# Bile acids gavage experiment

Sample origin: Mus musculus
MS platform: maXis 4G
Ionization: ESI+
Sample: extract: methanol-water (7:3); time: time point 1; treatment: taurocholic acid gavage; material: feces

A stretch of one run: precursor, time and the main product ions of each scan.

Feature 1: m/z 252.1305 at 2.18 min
strong (>30%): 234.951
medium (5-30%): 198.927 216.941 162.092 174.983 91.059 137.079 97.998 107.982 163.910 104.964 213.925 236.930 194.949 119.071 110.030 195.048 111.082

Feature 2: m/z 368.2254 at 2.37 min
strong (>30%): 110.074 209.139 164.121
medium (5-30%): 175.119 146.066 231.070 86.101 243.029 259.096 212.047 128.985 111.065 349.203 199.070 164.982 201.091 144.069 198.134

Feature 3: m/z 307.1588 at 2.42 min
strong (>30%): 137.111 156.078 110.075 264.204 221.106 221.168 100.080
medium (5-30%): 266.184 267.111 203.124 220.120 249.095 262.191 86.101 176.072 158.105 266.120 204.083

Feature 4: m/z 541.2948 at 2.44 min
strong (>30%): 213.123 214.122
medium (5-30%): 230.112 312.166 329.185 201.123 212.103 183.115 165.102 298.171 181.101 116.072 226.108 283.174 209.090 145.095 187.112 285.030

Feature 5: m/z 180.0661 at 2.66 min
strong (>30%): 105.037
medium (5-30%): 77.045 103.059 106.040 120.082
weak (<5%): 91.059 104.063 95.054 96.057 107.040 78.045 104.987 92.063

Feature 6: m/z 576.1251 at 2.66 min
strong (>30%): 254.033 228.055 415.077
medium (5-30%): 272.044 210.044 345.109 236.022 327.102 218.012 397.070 255.035 174.021 192.035 416.078 105.039 371.088 353.079 110.079

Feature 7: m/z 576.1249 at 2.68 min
strong (>30%): 254.034 272.043 228.055 415.076
medium (5-30%): 236.024 397.071 105.037 210.040 345.112 371.087 327.107 346.106 218.019 203.100 180.073 416.083 255.037 398.066

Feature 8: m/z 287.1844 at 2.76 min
strong (>30%): 128.110 86.103 114.106
medium (5-30%): 84.087 130.089 175.120 147.114 152.074 129.111 142.090 107.054 156.102 110.071 134.063 159.115 120.084 155.122 186.122

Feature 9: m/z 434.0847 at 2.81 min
strong (>30%): 230.043 208.061 162.057
medium (5-30%): 282.028 300.037 163.061 209.066
weak (<5%): 264.016 283.033 246.005 147.114 244.170 427.085

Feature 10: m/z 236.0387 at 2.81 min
strong (>30%): 162.056
medium (5-30%): 164.072 116.052 144.048 202.018 146.065 163.060 220.030 200.001 210.050 228.056 173.985 218.016 228.020 165.073 233.980 179.125 196.998

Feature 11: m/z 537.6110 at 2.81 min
strong (>30%): 208.061 471.070
medium (5-30%): 162.057 453.060 472.074 209.063 282.027 454.059
weak (<5%): 331.199 440.250 473.077 455.060 201.129 173.092 258.108 190.052 236.043 494.087

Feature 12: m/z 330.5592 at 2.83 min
strong (>30%): 162.057 282.028
medium (5-30%): 256.049 208.061 264.019 246.007 300.038 238.039 163.061 190.052 254.033 283.029
weak (<5%): 144.047 228.056 202.018 220.028 175.117

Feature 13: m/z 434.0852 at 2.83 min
strong (>30%): 230.042 162.056 208.062
medium (5-30%): 282.029 190.052 300.038 264.015
weak (<5%): 209.066 246.009 163.060 283.031 191.054

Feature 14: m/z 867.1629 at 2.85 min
strong (>30%): 453.058 471.067
medium (5-30%): 454.061 208.058 455.060 472.075 398.202 214.071 192.055 198.075 400.225
weak (<5%): 455.214 729.245 386.228 660.302 661.094 260.070 144.099

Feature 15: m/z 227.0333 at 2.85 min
strong (>30%): 162.057
medium (5-30%): 144.046 210.043 202.018 163.062 134.060 220.027 99.097 174.984 110.072 115.065
weak (<5%): 150.087 92.055 119.054 116.053 184.005 107.059 179.079

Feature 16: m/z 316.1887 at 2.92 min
strong (>30%): 277.129 302.123 259.118
medium (5-30%): 231.073 233.139 86.103 284.112 159.110 140.087 132.048 114.095 257.105
weak (<5%): 129.109 260.198 116.075 197.128 183.147 195.075

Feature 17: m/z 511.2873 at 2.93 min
strong (>30%): 511.288 129.142 112.117 437.204 494.257
medium (5-30%): 438.207 129.105 84.089 366.132 138.094 155.120 167.089 368.143 338.138 175.116 226.121 100.080 236.101

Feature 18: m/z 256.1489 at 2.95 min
strong (>30%): 238.181 220.170
medium (5-30%): 239.183 221.174 112.117 218.152 251.068 162.056
weak (<5%): 225.057 110.075 129.146 226.056 108.081 192.175 91.058 202.163 110.102 212.159

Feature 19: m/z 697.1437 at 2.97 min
strong (>30%): 184.038
medium (5-30%): 360.068 162.056 185.041 338.082 361.080 339.090
weak (<5%): 306.150 365.076 230.110 229.156 369.181 197.127 233.111 409.212 413.141 535.233 163.045

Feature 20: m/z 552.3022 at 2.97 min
strong (>30%): 184.037 360.062
medium (5-30%): 185.038 214.158 242.150 338.081 162.056 297.155 86.103 360.176 171.120 310.176 550.245 156.077 257.124 126.060 196.141 116.074

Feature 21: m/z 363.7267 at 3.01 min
strong (>30%): 348.129 330.119 204.137
medium (5-30%): 275.175 349.132 147.113 129.071 175.118 86.101 214.153 244.167 84.082 165.093 159.091 169.099 239.126 331.127 362.222

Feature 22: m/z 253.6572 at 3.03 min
strong (>30%): 120.084 103.059
medium (5-30%): 238.180 86.102 220.170 175.116 158.095 234.952 121.086 116.074 112.086 157.137 130.097 237.103 216.939 110.077 190.100 104.064

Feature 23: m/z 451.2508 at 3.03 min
strong (>30%): 157.136 185.128 329.148 136.078
medium (5-30%): 240.105 258.141 276.152 311.134 258.104 147.113 200.107 129.108 389.239 442.223 208.068 120.085 158.139 279.136

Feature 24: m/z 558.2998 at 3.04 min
strong (>30%): 215.139 439.184 243.135
medium (5-30%): 422.163 197.131 208.064 531.313 213.123 244.132 171.116 201.121 143.120 116.073 187.110 225.122 440.173 147.116 310.173

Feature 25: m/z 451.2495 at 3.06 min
strong (>30%): 136.078 181.098 201.122 173.131
medium (5-30%): 143.120 183.150 189.085 157.136 102.058 129.105 147.116 86.102 215.144 175.119 197.130 129.096 397.213 208.107

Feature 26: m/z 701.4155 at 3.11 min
strong (>30%): 186.054 495.293
medium (5-30%): 362.079 164.074 340.101 496.302 343.158 204.063 187.056 341.180 213.118 136.077 186.126 229.115 230.115 298.128 315.168 369.100

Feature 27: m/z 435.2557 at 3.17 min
strong (>30%): 185.166 227.104 318.175
medium (5-30%): 199.108 431.259 84.087 213.159 433.272 204.134 340.188 147.114 136.080 215.136 130.089 129.105 329.178 86.102 272.169

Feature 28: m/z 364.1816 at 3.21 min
strong (>30%): 251.100 207.067 146.061
medium (5-30%): 136.078 120.084 154.045 189.054 86.101 110.076 364.185 250.117 136.116 101.081 84.086 175.123 171.110 176.020 155.122

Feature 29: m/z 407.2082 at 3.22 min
strong (>30%): 120.084 136.078 147.115 247.109 294.181 130.091 129.104
medium (5-30%): 201.124 274.118 403.161 214.048 246.124 102.060 202.087 84.087 393.248 229.118 171.113

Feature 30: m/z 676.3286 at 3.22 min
strong (>30%): 676.330 273.129 275.174 402.169 147.115 459.193
medium (5-30%): 245.133 386.203 215.134 404.208 129.106 213.127 227.101 219.135 185.169 517.297 175.126 176.107

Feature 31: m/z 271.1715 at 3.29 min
strong (>30%): 107.053 191.070 112.116 155.120 150.070
medium (5-30%): 163.077 206.118 135.046 129.139 197.129 113.074 192.075 103.060 165.090 229.203 147.046 132.062 108.057

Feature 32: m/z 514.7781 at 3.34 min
strong (>30%): 171.114 143.120 272.172 217.139 284.193 277.191 485.286 206.117 86.102 255.145 386.215 157.136 496.277
medium (5-30%): 136.077 185.131 294.217 245.131 278.137

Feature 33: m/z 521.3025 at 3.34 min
strong (>30%): 442.269
medium (5-30%): 443.273 206.118 185.130 276.207 294.217 243.134 480.252 86.101 213.125 215.136 425.246 519.261 466.226 136.078 205.128 120.086
weak (<5%): 223.143

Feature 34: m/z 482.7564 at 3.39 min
strong (>30%): 187.145 215.139
medium (5-30%): 86.101 425.211 175.122 136.079 229.159 110.075 188.150 426.213 226.078 201.122 480.259 256.082 213.093 300.118 225.073 130.102

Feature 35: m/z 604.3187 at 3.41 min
strong (>30%): 206.119 520.281 150.093 550.287 180.104 331.186 275.177 295.163 229.155
medium (5-30%): 521.282 293.149 604.321 454.263 425.237 323.156 313.177 279.135 251.141

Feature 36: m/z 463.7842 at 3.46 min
strong (>30%): 244.058 187.144 215.140
medium (5-30%): 283.139 212.106 245.060 136.077 368.230 204.135 317.221 199.146 461.238 396.213 462.231 86.102 188.147
weak (<5%): 205.097 235.108

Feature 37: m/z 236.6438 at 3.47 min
strong (>30%): 137.063 107.054
medium (5-30%): 206.118 122.037 138.065 234.949 94.044 111.050 133.070
weak (<5%): 121.067 213.090 91.060 108.059 123.048 95.092 179.079 146.069 211.032

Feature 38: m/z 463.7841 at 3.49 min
strong (>30%): 187.144 235.105 462.271 207.111
medium (5-30%): 215.136 244.056 136.081 283.143 129.105 130.092 120.085 197.129 437.233 461.234 186.084 317.219 187.106 231.175

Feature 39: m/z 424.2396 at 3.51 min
strong (>30%): 118.089 100.080
medium (5-30%): 120.083 136.079 86.103 129.104 231.166 159.094 175.122 110.074 235.102 188.071 183.148 190.128 112.116 141.068 156.078 232.169

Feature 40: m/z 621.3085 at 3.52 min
strong (>30%): 540.006 263.139 295.165 293.146 265.149
medium (5-30%): 558.011 477.986 455.989 215.139 120.084 279.135 116.073 251.143 355.151 213.125 475.993 247.116 313.174

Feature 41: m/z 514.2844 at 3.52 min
strong (>30%): 206.119 259.166 146.083 277.192
medium (5-30%): 260.130 120.084 144.105 287.160 116.073 239.177 136.078 514.285 207.118 229.153 107.052 110.075 220.130 213.126

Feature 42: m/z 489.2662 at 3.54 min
strong (>30%): 199.145 120.085 116.074 136.078
medium (5-30%): 171.147 98.102 236.126 227.140 200.146 243.112 123.045 263.134 113.075 126.060 203.122 188.072 208.114 237.111

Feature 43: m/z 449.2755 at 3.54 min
strong (>30%): 239.176
medium (5-30%): 267.170 240.180 432.246 180.105 187.109 144.105 183.152 147.117 361.211 120.086 136.081 184.113 126.093 211.110 116.074 266.158 305.181

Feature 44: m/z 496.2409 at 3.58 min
strong (>30%): 408.143 496.240 351.085 325.104
medium (5-30%): 409.147 175.041 425.175 149.060 350.104 136.080 232.092 112.118 283.097 478.230 147.046 176.044 121.067 352.083

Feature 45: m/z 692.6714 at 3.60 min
strong (>30%): 171.114 143.120 342.179 172.071
medium (5-30%): 271.139 441.248 214.116 325.151 229.157 243.103 424.215 314.181 396.234 242.150 228.135 343.166 279.133 413.246

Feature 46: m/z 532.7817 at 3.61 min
strong (>30%): 263.138 253.154 225.159
medium (5-30%): 120.083 264.140 400.216 116.076 271.166 243.171 254.159 401.223 418.233 145.100 112.080 173.093 515.288 136.078 130.089

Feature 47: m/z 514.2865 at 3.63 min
strong (>30%): 120.085 294.217
medium (5-30%): 260.197 183.149 244.092 262.114 147.115 263.137 206.117 211.146 84.087 225.163 201.123 514.286 437.210 376.151 217.095 116.076

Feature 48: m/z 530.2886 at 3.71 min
strong (>30%): 263.138 253.154 120.084
medium (5-30%): 116.074 243.168 201.121 169.094 213.130 225.158 187.113 199.181 302.147 129.105 173.128 272.169 303.139 86.102 268.171

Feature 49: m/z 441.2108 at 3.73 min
strong (>30%): 206.119 205.134
medium (5-30%): 225.091 207.123 107.051 147.049 149.062 120.085 277.193 294.221 425.245 95.065 136.083 148.049 166.089 157.115 207.080 441.212

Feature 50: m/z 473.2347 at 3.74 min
strong (>30%): 297.110 255.101 114.106 120.084
medium (5-30%): 315.120 107.053 473.237 187.145 256.104 223.076 116.073 217.135 86.101 298.114 131.136 110.077 229.152 219.069

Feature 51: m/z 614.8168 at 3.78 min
strong (>30%): 244.129
medium (5-30%): 177.057 263.142 200.105 120.082 213.126 229.155 441.193 201.125 272.170 249.131 245.130 261.160 110.077 326.149 201.105 116.072 293.151

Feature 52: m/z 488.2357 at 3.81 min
strong (>30%): 166.052 138.058 217.134
medium (5-30%): 122.063 86.102 120.084 167.054 126.058 183.149 170.118 211.145 108.048 295.167 245.130 488.236 263.103 120.048 377.183

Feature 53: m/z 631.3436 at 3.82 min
strong (>30%): 213.160 185.166 279.131
medium (5-30%): 326.244 233.165 199.181 120.084 355.232 245.130 214.165 560.309 432.257 368.190 333.186 377.139 256.129 136.078 263.137

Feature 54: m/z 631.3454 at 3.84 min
strong (>30%): 213.160
medium (5-30%): 185.165 263.142 333.186 261.164 227.175 213.117 120.083 316.159 629.315 214.159 326.243 343.134 173.096 182.079 303.164 229.152 614.306

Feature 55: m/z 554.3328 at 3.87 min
strong (>30%): 470.262 554.339 500.275 359.193 510.291 339.165 364.208 311.172 369.183 496.276
medium (5-30%): 264.120 471.267 233.171 482.261 351.171 261.158 323.175 341.186

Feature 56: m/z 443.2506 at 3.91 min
strong (>30%): 206.118
medium (5-30%): 250.144 137.063 107.054 278.173 295.201 207.122 130.125 149.062 179.070
weak (<5%): 267.170 120.084 296.207 133.068 131.131 208.127 177.054

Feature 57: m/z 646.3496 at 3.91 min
strong (>30%): 213.160 185.166
medium (5-30%): 644.294 326.244 199.181 233.165 644.011 261.159 643.297 197.127 215.140 296.125 357.173 233.140 199.109 590.325 136.081 267.164

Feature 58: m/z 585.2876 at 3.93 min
strong (>30%): 166.052
medium (5-30%): 295.163 138.057 585.290 167.054 120.085 116.075 122.064 277.157 541.271 296.167
weak (<5%): 126.057 279.135 210.077 567.279 233.165 542.271 168.056

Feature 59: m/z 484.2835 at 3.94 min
strong (>30%): 206.118 110.075
medium (5-30%): 156.077 318.213 336.231 438.295 312.192 215.139 207.126 197.170 159.090 155.125 86.100 114.095 169.106 149.062 231.136 120.083

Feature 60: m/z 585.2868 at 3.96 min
strong (>30%): 166.052
medium (5-30%): 295.162 120.086 138.058 122.064 541.260 116.074 251.139 233.163 167.059 359.195 126.057 186.122 201.118 228.131 583.376 227.094 296.161

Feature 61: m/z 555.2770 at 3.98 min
strong (>30%): 136.042
medium (5-30%): 265.155 555.275 137.046 116.076 187.145 108.048 86.102 511.247 221.128 266.159 217.137 120.084 136.078 512.259
weak (<5%): 293.148 235.108 553.334

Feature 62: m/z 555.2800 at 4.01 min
strong (>30%): 136.042
medium (5-30%): 265.152 555.285 120.085 180.103 201.127 221.124 511.261 215.137 311.175 198.092 246.111 233.092 84.084 263.135 171.077 245.121 136.076

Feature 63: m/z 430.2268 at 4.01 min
strong (>30%): 430.229 333.178 236.124
medium (5-30%): 334.176 287.165 138.054 402.224 235.107 218.112 145.030 229.119 386.253 199.146 180.102 285.131 196.056 184.078 84.087

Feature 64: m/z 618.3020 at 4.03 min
strong (>30%): 359.180 331.186 263.138 339.169
medium (5-30%): 452.256 470.255 393.200 506.256 567.316 311.178 116.072 173.132 357.182 372.154 375.189 442.260 201.125 233.129

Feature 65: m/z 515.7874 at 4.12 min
strong (>30%): 244.165 120.085 454.299
medium (5-30%): 276.131 183.150 263.140 268.171 227.180 513.315 116.077 187.144 255.171 229.161 130.096 177.105 245.170 86.102 239.140

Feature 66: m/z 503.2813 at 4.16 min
strong (>30%): 213.160 169.135 116.075
medium (5-30%): 120.083 263.139 241.155 112.116 214.165 197.131 126.131 86.101 100.080 127.087
weak (<5%): 141.141 113.119 124.116 170.143 175.120

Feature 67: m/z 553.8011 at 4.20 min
strong (>30%): 261.160 233.164 295.163 120.085
medium (5-30%): 296.170 86.103 260.102 262.166 423.302 374.244 214.100 167.082 435.277 551.295 211.138 182.081 548.357 551.222

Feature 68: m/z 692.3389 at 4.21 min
strong (>30%): 130.068 159.093 147.115 260.196
medium (5-30%): 235.115 228.133 187.087 373.279 129.106 689.265 504.320 690.372 86.103 263.142 310.178 626.277 554.253 331.160

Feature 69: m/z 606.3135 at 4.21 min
strong (>30%): 206.118 277.190 440.253 458.263
medium (5-30%): 441.254 207.120 278.192 459.265 120.085 359.158 185.165 263.141 213.161 293.183 606.321 223.147 297.125 299.139

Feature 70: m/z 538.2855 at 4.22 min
strong (>30%): 248.174 148.007 181.099
medium (5-30%): 147.113 163.089 130.089 519.376 129.106 249.177 136.077 502.252 413.260 148.122 484.254 501.362 116.073 276.171 120.084

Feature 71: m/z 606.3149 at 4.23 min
strong (>30%): 206.118 277.189 440.252 458.263
medium (5-30%): 441.251 459.266 207.121 442.263 278.193 236.126 293.185
weak (<5%): 606.311 299.134 205.136 424.258 222.115 425.241 359.165

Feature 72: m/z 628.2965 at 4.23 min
strong (>30%): 628.295
weak (<5%): 187.105 626.359 169.133 387.197 138.025 159.094 185.091 147.107 191.083 120.082 157.065 269.171 560.248 340.133 458.260 180.095 201.086

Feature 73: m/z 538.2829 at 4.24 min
strong (>30%): 148.007
medium (5-30%): 248.175 181.098 120.083 276.169 502.266 149.008 520.274 251.184 484.253 175.118 413.253 263.139
weak (<5%): 184.067 197.127 230.108 256.137 279.157

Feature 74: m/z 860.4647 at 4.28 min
strong (>30%): 244.164
medium (5-30%): 233.164 261.158 245.168 555.348 159.093 556.361 669.391 860.469 357.250 782.466 433.171 484.248 448.240 116.076 651.231 447.227 310.181
